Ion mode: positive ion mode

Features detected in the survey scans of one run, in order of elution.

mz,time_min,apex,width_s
380.340,16.84,1.9e1,4
408.364,16.84,1.4e1,3
602.562,16.85,6.0e1,5
526.539,16.85,5.1e1,13
541.562,16.85,1.8e1,4
171.153,16.85,1.2e1,3
576.556,16.86,5.7e1,9
536.177,16.86,5.6e1,7
563.534,16.86,4.7e1,10
698.658,16.86,3.7e1,6
764.534,16.86,2.2e1,11
419.323,16.86,1.3e1,4
588.551,16.87,6.0e1,6
561.522,16.87,3.1e1,5
736.719,16.87,2.3e1,4
261.139,16.87,1.7e1,5
469.453,16.87,1.0e1,5
579.557,16.88,4.9e1,4
631.603,16.88,4.5e1,4
700.660,16.88,3.4e1,7
683.626,16.88,2.7e1,2
528.441,16.88,2.3e1,5
709.514,16.88,2.0e1,4
454.382,16.88,1.4e1,4
470.482,16.88,1.3e1,5
182.190,16.89,4.6e1,8
623.626,16.89,4.4e1,3
537.522,16.89,3.6e1,7
508.476,16.89,2.9e1,6
482.459,16.89,2.6e1,6
558.501,16.89,2.5e1,4
638.650,16.90,5.8e1,7
577.546,16.90,4.7e1,10
445.321,16.90,4.3e1,4
511.510,16.90,2.0e1,9
772.726,16.90,1.4e1,6
591.561,16.90,5.7e1,7
688.663,16.90,5.4e1,7
638.668,16.90,4.6e1,6
613.556,16.90,3.8e1,4
570.493,16.90,3.1e1,5
518.471,16.90,2.6e1,6
712.682,16.90,2.5e1,4
102.095,16.90,2.5e1,8
129.992,16.90,2.0e1,4
721.551,16.90,1.7e1,6
379.317,16.90,1.4e1,6
554.569,16.91,5.9e1,10
674.657,16.91,5.9e1,11
562.539,16.91,5.9e1,9
617.578,16.91,5.5e1,7
643.594,16.91,4.2e1,21
494.465,16.91,2.5e1,11
690.682,16.92,5.0e1,4
628.587,16.92,4.7e1,7
651.650,16.92,4.3e1,3
544.481,16.92,2.2e1,4
528.426,16.92,1.8e1,5
514.547,16.92,1.5e1,6
170.106,16.92,9.1e0,3
630.593,16.93,5.7e1,9
534.513,16.93,4.4e1,14
631.591,16.93,4.3e1,4
539.534,16.93,3.6e1,10
521.487,16.93,2.8e1,6
530.466,16.93,2.0e1,4
644.601,16.94,5.7e1,7
522.510,16.94,4.9e1,13
647.637,16.94,4.6e1,5
547.488,16.94,3.2e1,3
499.419,16.94,1.5e1,3
652.650,16.95,6.2e1,5
595.591,16.95,5.8e1,4
563.537,16.95,4.3e1,5
740.674,16.95,2.6e1,5
541.549,16.95,1.9e1,3
660.639,16.95,5.6e1,12
548.512,16.95,4.9e1,6
672.641,16.95,4.7e1,5
508.488,16.95,3.7e1,6
525.513,16.95,3.2e1,7
555.565,16.95,2.6e1,6
544.493,16.95,1.8e1,4
702.690,16.96,3.7e1,3
393.308,16.96,3.6e1,5
549.506,16.96,3.6e1,7
573.526,16.96,3.3e1,5
124.086,16.96,1.6e1,4
677.664,16.97,4.2e1,6
102.092,16.97,1.9e1,3
485.390,16.97,1.7e1,4
503.431,16.97,1.7e1,3
265.965,16.97,1.4e1,5
623.631,16.98,5.2e1,4
601.555,16.98,4.1e1,2
671.627,16.98,3.8e1,12
602.571,16.99,5.4e1,6
693.675,16.99,4.3e1,4
733.567,17.00,2.2e1,5
284.189,17.01,5.7e1,2
573.514,17.01,4.5e1,5
360.333,17.01,3.9e1,3
699.637,17.01,2.5e1,3
678.700,17.02,6.0e1,4
570.484,17.02,4.3e1,5
508.494,17.02,3.9e1,4
685.454,17.02,3.8e1,3
399.310,17.02,3.4e1,4
742.714,17.02,2.6e1,5
707.496,17.02,2.3e1,8
377.329,17.02,1.5e1,7
688.675,17.03,5.4e1,7
391.293,17.03,5.2e1,14
680.708,17.03,4.6e1,2
401.294,17.03,4.4e1,9
612.548,17.03,2.9e1,3
721.748,17.03,1.7e1,5
686.648,17.04,5.7e1,10
560.523,17.04,4.5e1,13
702.706,17.04,4.2e1,4
443.336,17.04,3.0e1,4
415.298,17.04,2.6e1,6
709.663,17.04,2.4e1,3
611.538,17.04,2.4e1,4
717.707,17.04,2.2e1,4
597.633,17.05,3.9e1,5
429.317,17.05,3.8e1,3
751.547,17.05,2.8e1,6
748.766,17.05,2.4e1,4
511.519,17.05,2.1e1,5
601.543,17.06,5.3e1,5
626.598,17.06,5.3e1,4
445.324,17.06,4.9e1,10
518.474,17.06,3.2e1,7
506.471,17.06,3.0e1,4
721.606,17.06,2.9e1,6
558.500,17.06,2.6e1,3
493.450,17.06,2.4e1,8
704.698,17.06,5.6e1,10
182.194,17.06,5.2e1,29
526.541,17.06,5.0e1,5
659.616,17.06,4.7e1,4
512.521,17.06,4.3e1,3
569.596,17.06,3.5e1,4
520.491,17.06,3.5e1,7
597.512,17.06,2.8e1,4
631.598,17.07,6.3e1,8
681.665,17.07,5.0e1,4
553.549,17.07,4.9e1,5
561.516,17.07,4.7e1,15
546.504,17.07,4.6e1,7
718.720,17.07,4.4e1,8
401.292,17.07,4.2e1,10
570.595,17.07,3.5e1,5
653.587,17.07,2.6e1,4
513.527,17.07,2.4e1,4
452.399,17.07,2.2e1,6
505.459,17.07,2.1e1,5
642.592,17.08,5.8e1,7
696.676,17.08,5.0e1,4
535.499,17.08,4.3e1,16
712.677,17.08,3.6e1,5
544.487,17.08,2.8e1,3
500.523,17.08,2.2e1,3
410.363,17.08,1.0e1,4
645.618,17.09,6.0e1,8
598.627,17.09,3.9e1,4
655.592,17.09,3.7e1,4
694.707,17.10,5.4e1,5
698.652,17.10,4.9e1,6
671.622,17.10,4.5e1,7
487.377,17.10,3.4e1,4
506.474,17.10,3.4e1,6
158.966,17.10,1.7e1,5
659.629,17.11,5.6e1,15
563.537,17.11,5.2e1,7
557.482,17.11,4.5e1,6
525.517,17.11,4.2e1,4
705.531,17.11,2.4e1,4
575.535,17.12,5.0e1,5
539.531,17.12,3.9e1,4
521.485,17.12,3.8e1,5
146.982,17.12,3.8e1,9
532.487,17.12,3.8e1,8
713.674,17.12,3.3e1,2
717.696,17.12,3.0e1,5
394.345,17.12,2.4e1,8
393.301,17.12,2.1e1,9
368.404,17.12,2.0e1,3
124.090,17.12,1.5e1,3
649.646,17.12,6.3e1,10
589.553,17.12,5.8e1,20
657.622,17.12,5.5e1,5
655.603,17.12,5.2e1,7
357.272,17.12,4.6e1,4
519.472,17.12,3.1e1,13
496.496,17.12,3.0e1,3
495.473,17.12,2.5e1,6
663.665,17.13,6.0e1,8
714.678,17.13,6.0e1,8
702.699,17.13,5.6e1,4
643.591,17.13,5.2e1,7
684.629,17.13,4.7e1,5
441.311,17.13,4.6e1,5
687.643,17.13,4.3e1,6
508.487,17.13,4.1e1,14
102.130,17.13,3.7e1,23
517.447,17.13,3.2e1,4
530.454,17.13,2.8e1,6
436.381,17.13,2.0e1,4
739.702,17.13,2.0e1,7
470.479,17.13,1.7e1,7
656.621,17.14,6.1e1,8
422.375,17.14,3.0e1,8
544.493,17.14,2.8e1,5
438.398,17.14,2.6e1,3
226.959,17.14,2.0e1,5
136.024,17.14,1.8e1,6
672.650,17.15,6.3e1,3
615.560,17.15,5.3e1,9
413.283,17.15,5.2e1,7
628.577,17.15,5.2e1,3
522.507,17.15,5.1e1,10
445.327,17.15,3.7e1,6
758.724,17.15,3.5e1,4
217.108,17.15,3.2e1,10
103.962,17.15,2.5e1,4
491.441,17.15,2.5e1,9
593.449,17.15,1.6e1,5
661.642,17.16,5.8e1,4
629.576,17.16,5.2e1,12
600.556,17.16,5.1e1,5
537.521,17.16,4.6e1,6
712.662,17.16,4.3e1,6
498.501,17.16,3.6e1,6
380.345,17.16,2.2e1,7
529.453,17.16,2.2e1,4
477.413,17.16,1.7e1,7
670.631,17.17,5.6e1,18
641.591,17.17,4.8e1,6
626.588,17.17,4.5e1,4
355.286,17.17,2.7e1,6
304.974,17.17,1.4e1,9
599.534,17.17,4.7e1,4
570.478,17.17,3.9e1,5
136.021,17.17,2.0e1,6
533.367,17.17,1.9e1,11
598.589,17.18,5.6e1,4
102.094,17.18,3.4e1,7
697.645,17.18,3.3e1,3
685.664,17.18,3.0e1,3
753.735,17.18,2.4e1,8
611.515,17.18,2.1e1,5
718.706,17.19,4.6e1,7
597.616,17.19,4.5e1,8
102.127,17.19,2.7e1,5
575.415,17.19,2.6e1,4
619.453,17.19,2.2e1,5
567.566,17.20,5.8e1,5
701.433,17.20,5.2e1,6
681.490,17.20,4.9e1,7
510.512,17.20,4.4e1,5
357.264,17.20,3.7e1,3
543.454,17.20,2.6e1,5
621.441,17.20,2.5e1,6
787.673,17.20,1.9e1,7
661.501,17.20,1.6e1,5
627.563,17.21,5.0e1,9
546.512,17.21,5.0e1,6
441.316,17.21,4.9e1,4
726.676,17.21,3.1e1,4
421.343,17.21,2.3e1,4
581.587,17.22,6.2e1,3
601.542,17.22,6.1e1,10
637.638,17.22,5.8e1,5
575.527,17.22,5.5e1,9
182.194,17.22,5.2e1,6
698.663,17.22,5.0e1,5
481.450,17.22,2.1e1,6
469.447,17.22,1.4e1,4
587.525,17.23,4.8e1,4
512.522,17.23,4.1e1,3
523.499,17.23,3.7e1,4
429.333,17.23,2.6e1,7
577.417,17.23,1.8e1,4
541.446,17.23,1.8e1,7
665.664,17.23,4.8e1,5
573.516,17.23,4.7e1,13
535.509,17.23,4.1e1,9
711.683,17.23,3.8e1,5
103.957,17.23,3.0e1,6
748.782,17.23,2.2e1,4
226.954,17.23,2.2e1,8
699.243,17.23,2.1e1,4
603.568,17.24,6.2e1,8
599.527,17.24,4.3e1,8
746.731,17.24,3.8e1,5
385.299,17.24,3.1e1,4
584.620,17.24,2.9e1,5
625.550,17.24,2.6e1,4
484.504,17.24,1.7e1,4
563.544,17.25,5.7e1,7
560.522,17.25,5.5e1,11
532.482,17.25,3.5e1,2
509.487,17.25,2.9e1,10
750.766,17.25,2.5e1,4
486.519,17.25,1.4e1,3
684.649,17.26,5.5e1,9
687.669,17.26,4.6e1,6
730.720,17.26,4.0e1,7
498.506,17.26,3.9e1,5
740.716,17.26,3.2e1,5
556.471,17.26,2.9e1,8
685.207,17.26,2.7e1,5
673.637,17.27,5.3e1,7
675.654,17.27,5.2e1,4
567.575,17.27,5.2e1,5
545.477,17.27,3.5e1,3
527.547,17.27,2.8e1,7
526.436,17.27,2.8e1,4
103.961,17.27,2.5e1,18
686.216,17.27,2.0e1,5
393.308,17.27,1.6e1,4
668.641,17.28,6.2e1,5
702.680,17.28,6.1e1,14
669.625,17.28,4.0e1,7
355.289,17.28,2.9e1,7
684.211,17.28,2.8e1,2
575.418,17.28,2.8e1,3
327.255,17.28,2.0e1,5
575.535,17.28,5.6e1,6
685.639,17.28,3.9e1,3
583.604,17.28,3.8e1,5
729.695,17.28,2.8e1,3
265.966,17.28,2.6e1,13
422.377,17.28,2.5e1,5
770.749,17.28,2.5e1,6
530.474,17.28,2.3e1,6
380.342,17.28,1.9e1,5
698.238,17.28,1.7e1,2
500.532,17.28,1.7e1,9
601.552,17.29,5.7e1,4
357.273,17.29,4.6e1,7
712.663,17.29,4.5e1,4
754.709,17.29,3.4e1,8
331.211,17.29,1.9e1,4
547.496,17.30,4.4e1,3
570.492,17.30,4.2e1,8
494.477,17.30,3.1e1,14
703.690,17.30,2.9e1,6
529.446,17.30,2.5e1,7
408.365,17.30,2.1e1,6
513.415,17.30,2.0e1,6
672.640,17.31,6.3e1,9
443.333,17.31,4.3e1,5
571.500,17.31,4.1e1,4
542.548,17.31,3.5e1,5
523.510,17.31,3.5e1,3
505.443,17.31,3.0e1,11
589.547,17.32,5.5e1,11
663.664,17.32,5.3e1,3
561.516,17.32,4.3e1,6
679.701,17.32,3.8e1,4
518.479,17.32,3.7e1,6
555.575,17.32,3.3e1,4
519.472,17.32,2.9e1,6
313.246,17.32,2.8e1,3
737.560,17.32,2.5e1,8
527.430,17.32,1.9e1,6
366.321,17.32,1.0e1,5
563.533,17.33,6.0e1,20
697.652,17.33,3.7e1,4
421.349,17.33,3.2e1,7
182.192,17.34,5.7e1,10
551.537,17.34,5.5e1,12
732.717,17.34,4.9e1,13
399.317,17.34,4.8e1,8
669.613,17.34,3.8e1,4
736.745,17.34,3.1e1,4
742.688,17.34,2.8e1,5
102.093,17.34,2.5e1,9
537.525,17.34,5.0e1,5
730.692,17.34,4.1e1,6
664.482,17.34,3.9e1,6
740.690,17.34,3.6e1,2
685.651,17.34,3.6e1,6
556.592,17.34,3.3e1,4
714.590,17.34,2.2e1,4
336.319,17.34,1.5e1,4
649.651,17.35,6.0e1,6
643.601,17.35,5.6e1,19
629.574,17.35,4.5e1,6
544.485,17.35,3.0e1,6
217.108,17.35,2.9e1,4
498.515,17.35,2.6e1,6
158.969,17.35,2.0e1,5
685.456,17.36,5.9e1,4
672.633,17.36,5.4e1,4
534.508,17.36,4.6e1,15
508.490,17.36,4.3e1,9
